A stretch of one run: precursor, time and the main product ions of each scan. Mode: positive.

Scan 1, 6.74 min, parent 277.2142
151.0628 100
150.0552 58
134.0610 43
166.0869 28
152.0665 19
135.0654 9
145.0993 8
93.0530 7
167.0886 7
262.0875 6
122.0669 5
64.0224 5
100.0608 5
51.9091 5
106.0637 4
109.9530 4
121.0278 4
113.8909 4
275.1787 4
105.0831 4
109.0976 4
107.0694 4
83.0447 4
99.9852 4
216.1061 4
220.0674 4
131.8839 4
149.0234 4

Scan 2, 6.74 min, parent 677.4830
677.4817 100
675.4471 3
325.2301 1
173.0948 1
419.2908 1
674.4449 1
675.8698 1
117.0576 1
567.3607 1
229.1487 1
621.0739 1
587.9487 1
337.0988 1
668.8178 1
425.2156 1
493.3402 1
551.3337 1
632.0640 1
647.3632 1
149.8272 1
350.9920 1
266.1110 1
344.2150 1
644.4573 1
256.2393 1
257.1441 1
311.2993 1
398.3612 1

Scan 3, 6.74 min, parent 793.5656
793.5651 100
722.5156 4
723.5355 4
768.8058 3
790.4855 3
791.5087 3
790.5256 3
721.5024 3
184.0717 3
283.0220 3
533.3840 3
467.3014 2
306.1815 2
353.2158 2
651.4034 2
107.0861 2
768.8392 2
789.5115 2
407.2707 2
465.3216 2
169.1050 2
477.2634 2
434.2056 2
193.1294 2
208.1134 2
263.1608 2
723.4965 2
768.4864 2

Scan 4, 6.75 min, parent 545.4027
545.4039 100
313.2807 7
543.3732 7
543.3209 5
319.2313 5
160.0708 5
429.2723 5
131.0881 5
259.1601 4
132.0895 4
179.1094 4
325.2875 4
206.1178 4
288.1295 4
187.1488 4
201.1362 4
123.1171 4
160.9601 4
257.2203 4
472.3456 4
507.2963 4
169.0955 4
265.2035 4
451.3264 4
153.0868 4
190.9140 4
226.1651 4
320.2290 4

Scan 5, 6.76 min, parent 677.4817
677.4813 100
675.4373 2
345.2414 1
349.2714 1
675.8914 1
184.0800 1
674.4292 1
641.3565 1
135.0795 1
106.0781 1
283.1623 1
405.2631 1
493.3168 1
93.9491 1
549.3791 1
670.4078 1
353.2592 1
647.4435 1
207.0991 1
432.7442 1
149.0542 1
379.2715 1
537.9088 1
199.1024 1
343.1460 1
377.1938 1
424.1952 1
657.4328 1

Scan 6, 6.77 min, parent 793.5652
793.5656 100
791.5095 2
184.0776 1
213.1231 1
481.2989 1
563.3903 1
790.5261 1
621.4270 1
462.3200 1
192.1000 1
501.3526 1
466.3387 1
791.2624 1
489.2669 1
471.2347 1
231.0235 1
134.9963 1
241.1465 1
379.2741 1
483.9593 1
772.7843 1
465.3322 1
165.1318 1
392.9386 1
465.2353 1
295.1485 1
485.3360 1
691.8089 1

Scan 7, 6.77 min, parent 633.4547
633.4565 100
631.4210 2
300.1945 1
299.1908 1
630.4130 1
333.1636 1
317.1729 1
470.6918 1
605.8926 1
55.0233 1
289.1700 1
631.8563 1
149.0930 1
573.6586 1
301.1409 1
343.1681 1

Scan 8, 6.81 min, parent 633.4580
633.4562 100
631.4254 7
630.4355 6
333.1685 5
630.4000 5
249.1481 4
335.2300 4
317.1716 3
308.1371 3
562.8568 3
630.6842 3
124.8710 3
149.0593 3
239.0995 3
121.1046 3
234.1261 3
139.1356 3
517.3248 3
533.3307 3
109.1087 2
121.0411 2
184.0560 2
327.1412 2
447.2724 2
619.7228 2
343.2276 2
109.0594 2
197.0932 2

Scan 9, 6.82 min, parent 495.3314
495.3312 100
205.0727 23
299.2592 18
164.1191 16
197.0793 16
155.1112 15
159.0914 13
341.3293 13
493.2784 13
493.3297 13
146.1097 13
227.2194 13
183.1803 13
211.1001 12
137.1048 12
247.1451 12
469.2958 12
151.0762 12
433.2455 12
198.9877 12
223.1968 12
247.1983 12
288.0624 12
493.3927 12
149.0981 11
301.1645 11
461.2921 11
125.1067 11

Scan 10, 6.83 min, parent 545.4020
545.4021 100
155.0660 1
543.3802 1
405.2560 1
362.2260 1
408.0991 1
403.2889 1
491.2692 1
183.9717 1

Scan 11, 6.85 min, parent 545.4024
545.4025 100
543.3776 2
501.3921 2
262.2001 2
261.1836 1
169.9548 1
233.1235 1
514.3426 1
251.1304 1
476.3596 1
543.6420 1
257.2299 1
302.2066 1
319.2010 1
394.1843 1
111.0628 1
149.1317 1
268.7543 1
373.4460 1
189.0473 1
415.3094 1
422.2965 1
510.3008 1
527.3597 1
470.9932 1

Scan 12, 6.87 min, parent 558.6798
555.3827 100
261.1456 91
515.2629 80
558.6810 73
319.2255 68
263.2373 66
313.2769 62
556.4277 50
497.3528 47
539.3859 40
123.1104 40
305.1536 39
119.0820 37
151.0416 35
209.1197 35
556.5179 34
407.2924 33
543.3824 33
109.1245 32
397.3018 32
375.2388 32
46.9203 31
417.2333 31
439.3302 31
517.3504 31
556.6857 31
536.9355 30
556.3137 30

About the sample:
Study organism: Homo sapiens
Acquired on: maXis
Study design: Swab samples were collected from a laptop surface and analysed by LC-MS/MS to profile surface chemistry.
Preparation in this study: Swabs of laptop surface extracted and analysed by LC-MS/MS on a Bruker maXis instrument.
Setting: laptop surface
Material: laptop surface swab
Data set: laptop v3
